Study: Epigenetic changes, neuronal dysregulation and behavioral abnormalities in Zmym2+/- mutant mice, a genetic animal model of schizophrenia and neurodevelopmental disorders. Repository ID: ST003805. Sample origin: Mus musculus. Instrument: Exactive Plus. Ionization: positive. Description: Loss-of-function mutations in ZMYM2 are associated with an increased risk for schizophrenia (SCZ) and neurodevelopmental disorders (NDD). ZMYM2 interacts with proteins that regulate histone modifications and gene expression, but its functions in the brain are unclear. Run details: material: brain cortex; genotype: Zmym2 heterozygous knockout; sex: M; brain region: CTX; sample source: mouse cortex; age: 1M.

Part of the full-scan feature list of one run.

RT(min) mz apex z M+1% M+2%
5.00 544.337 3.4e5 1 28 -
5.00 400.378 2.5e5 1 30 -
5.00 470.384 1.9e5 1 29 -
5.00 430.389 4.8e5 1 26 -
5.00 344.316 1.6e5 1 28 -
5.00 366.298 1.4e5 1 23 -
5.02 480.308 5.3e5 1 27 -
5.02 425.287 6.1e5 1 23 -
5.02 461.358 4.8e5 1 26 -
5.02 434.347 2.7e5 1 28 -
5.02 433.295 1.9e5 - - -
5.02 348.311 1.3e5 - - -
5.02 299.258 5.2e5 1 24 -
5.02 334.295 1.9e5 - - -
5.03 552.333 4.5e5 1 29 -
5.03 355.224 2.4e5 1 22 -
5.03 450.321 2.3e5 1 27 -
5.03 223.064 1.7e5 - - -
5.03 614.483 1.6e5 1 42 -
5.03 702.536 9.1e4 1 36 -
5.04 658.510 1.2e5 1 37 -
5.04 490.337 7.2e4 - - -
5.04 570.457 2.3e5 1 32 -
5.04 425.266 1.5e5 1 30 -
5.04 311.294 1.1e5 1 20 -
5.04 455.277 8.5e4 1 29 -
5.05 336.326 2.7e5 1 25 -
5.05 540.426 1.1e5 - - -
5.05 376.318 2.3e5 - - -
5.05 438.289 1.2e5 1 21 -
5.06 330.300 1.5e5 1 26 -
5.06 443.244 1.3e5 1 27 -
5.06 338.342 7.4e4 - - -
5.06 401.266 4.9e5 1 25 -
5.06 379.284 1.2e5 - - -
5.06 416.337 1.0e5 - - -
5.06 469.292 8.9e4 - - -
5.07 367.321 1.0e5 - - -
5.08 372.347 1.2e5 1 20 -
5.08 267.229 8.9e4 - - -
5.09 374.363 6.1e5 1 23 -
5.09 510.356 3.7e5 1 30 7
5.09 372.383 9.5e4 - - -
5.10 322.271 4.4e5 1 22 -
5.10 341.305 3.6e5 1 23 -
5.10 327.289 2.5e5 1 26 -
5.10 309.279 1.0e5 - - -
5.10 535.354 7.7e4 - - -
5.10 526.431 3.3e5 1 31 -
5.10 349.271 1.7e5 1 26 -
5.10 358.332 1.0e5 - - -
5.10 388.393 1.1e5 1 29 -
5.10 524.338 9.8e4 - - -
5.11 438.379 6.0e5 1 27 -
5.11 311.255 4.6e5 1 20 -
5.11 289.274 2.3e5 1 19 10
5.11 400.342 1.5e5 1 31 -
5.11 377.326 1.3e5 - - -
5.11 572.371 1.3e5 1 50 -
5.11 629.315 9.2e4 - - -
5.11 355.069 7.1e4 - - -
5.12 482.405 5.4e5 1 27 -
5.12 394.353 4.4e5 1 22 -
5.12 333.300 2.2e5 1 19 -
5.12 369.300 1.9e5 1 16 -
5.12 476.394 1.8e5 1 35 -
5.12 388.342 1.6e5 1 24 -
5.12 403.127 1.2e5 - - -
5.12 351.289 1.0e5 1 23 -
5.12 468.405 9.9e4 - - -
5.12 520.421 9.0e4 1 39 -
5.12 306.300 8.8e4 - - -
5.12 386.326 8.4e4 - - -
5.12 383.315 4.8e5 1 25 -
5.12 350.326 2.8e5 1 23 -
5.12 405.298 1.6e5 1 28 -
5.12 377.266 1.3e5 1 27 -
5.12 347.294 9.0e4 - - -
5.12 552.306 7.6e4 - - -
5.12 320.258 7.1e4 - - -
5.13 480.308 6.6e5 1 27 5
5.13 530.324 6.2e5 1 34 -
5.13 365.305 2.0e5 1 23 -
5.13 348.274 1.1e5 - - -
5.13 432.368 3.0e5 1 26 -
5.13 487.303 8.1e4 - - -
5.14 236.084 7.5e4 - - -
5.15 491.328 3.0e5 1 30 -
5.15 287.306 8.6e4 1 28 -
5.15 270.977 7.2e4 - - -
5.16 469.346 7.0e4 - - -
5.16 354.337 1.5e5 - - -
5.17 480.157 4.4e5 1 36 23
5.17 297.082 2.6e5 - - -
5.17 445.120 2.3e5 1 36 25
5.17 494.173 1.3e5 1 43 23
5.17 435.309 9.3e4 - - -
5.17 281.051 7.1e4 - - -
5.18 223.064 2.3e5 - - -
5.18 385.379 1.6e5 1 28 -
5.18 427.341 9.3e4 - - -
5.19 236.059 7.1e4 - - -
5.19 457.292 1.2e5 1 33 -
5.21 270.279 2.4e5 1 21 -
5.21 427.304 1.2e5 1 30 -
5.22 617.315 1.1e5 - - -
5.22 683.544 3.7e5 1 42 11
5.22 349.237 2.2e5 1 24 -
5.23 679.418 9.8e4 1 49 -
5.23 572.371 7.6e4 1 37 -
5.23 447.344 7.2e4 - - -
5.24 360.311 2.5e5 1 24 -
5.24 365.266 2.5e5 1 22 -
5.24 371.316 2.1e5 1 21 -
5.24 374.326 9.8e4 - - -
5.24 339.289 7.7e4 - - -
5.24 343.284 1.7e5 1 23 -
5.24 325.273 8.9e4 - - -
5.25 357.300 1.9e5 1 24 -
5.25 371.220 8.7e4 - - -
5.25 480.345 1.1e5 - - -
5.25 524.339 8.0e4 - - -
5.25 364.342 7.4e4 - - -
5.26 311.256 4.4e5 1 18 -
5.26 329.194 1.2e5 - - -
5.27 337.271 5.3e5 1 20 -
5.27 298.282 1.7e5 - - -
5.27 346.332 1.1e5 - - -
5.27 347.315 1.0e5 - - -
5.27 335.292 8.0e4 - - -
5.28 326.306 3.5e5 - - -
5.28 604.531 1.4e5 - - -
5.28 483.365 8.0e4 - - -
5.29 432.226 2.5e5 - - -
5.29 385.345 2.5e5 - - -
5.29 397.330 2.5e5 - - -
5.29 270.279 2.4e5 - - -
5.29 548.371 2.3e5 - - -
5.29 568.457 2.1e5 - - -
5.29 367.335 2.1e5 - - -
5.29 489.241 1.6e5 - - -
5.29 343.211 1.4e5 - - -
5.29 467.372 1.2e5 - - -
5.29 514.410 1.1e5 - - -
5.29 500.214 1.1e5 - - -
5.29 265.252 1.1e5 - - -
5.29 460.280 9.7e4 - - -
5.29 437.361 9.7e4 - - -
5.29 668.346 4.2e5 - - -
5.29 465.279 3.1e5 - - -
5.29 422.256 2.5e5 - - -
5.29 528.426 1.9e5 - - -
5.29 601.335 1.8e5 - - -
5.29 612.484 1.4e5 - - -
5.30 498.415 3.5e5 - - -
5.31 289.274 4.3e5 - - -
5.31 690.532 3.6e5 - - -
5.31 583.324 2.8e5 - - -
5.31 759.529 6.0e5 - - -
5.32 746.517 7.1e5 - - -
5.32 989.562 6.6e5 1 51 -
5.32 354.337 5.9e5 - - -
5.32 680.535 4.0e5 - - -
5.32 685.576 5.7e5 - - -
5.32 768.520 3.8e5 - - -
5.33 444.367 3.4e5 - - -
5.33 356.275 7.3e5 - - -
5.33 526.314 5.8e5 - - -
5.33 847.481 4.1e5 - - -
5.33 735.483 3.6e5 - - -
5.33 751.529 3.3e5 - - -
5.34 439.247 5.0e5 - - -
5.34 484.399 4.0e5 - - -
5.34 554.441 2.5e5 - - -
5.35 374.306 6.9e5 - - -
5.35 714.514 2.7e5 - - -
5.35 830.490 1.9e5 - - -
5.35 568.457 2.3e5 - - -
5.35 356.352 2.2e5 - - -
5.35 388.323 3.8e5 - - -
5.35 381.336 3.7e5 - - -
5.35 498.415 3.5e5 - - -
5.35 353.302 2.5e5 - - -
5.35 695.357 2.5e5 - - -
5.35 542.441 2.2e5 - - -
5.35 398.362 1.8e5 - - -
5.35 409.331 1.7e5 - - -
5.36 338.341 3.7e5 - - -
5.36 465.279 3.1e5 - - -
5.36 430.353 2.5e5 - - -
5.36 265.252 1.9e5 - - -
5.36 331.311 7.1e5 - - -
5.36 340.393 4.9e5 - - -
5.36 458.347 2.8e5 - - -
5.36 489.241 2.7e5 - - -
5.36 598.467 2.4e5 - - -
5.36 284.294 1.7e5 - - -
5.36 269.247 1.4e5 - - -
5.36 246.206 1.3e5 - - -
5.36 304.261 1.1e5 - - -
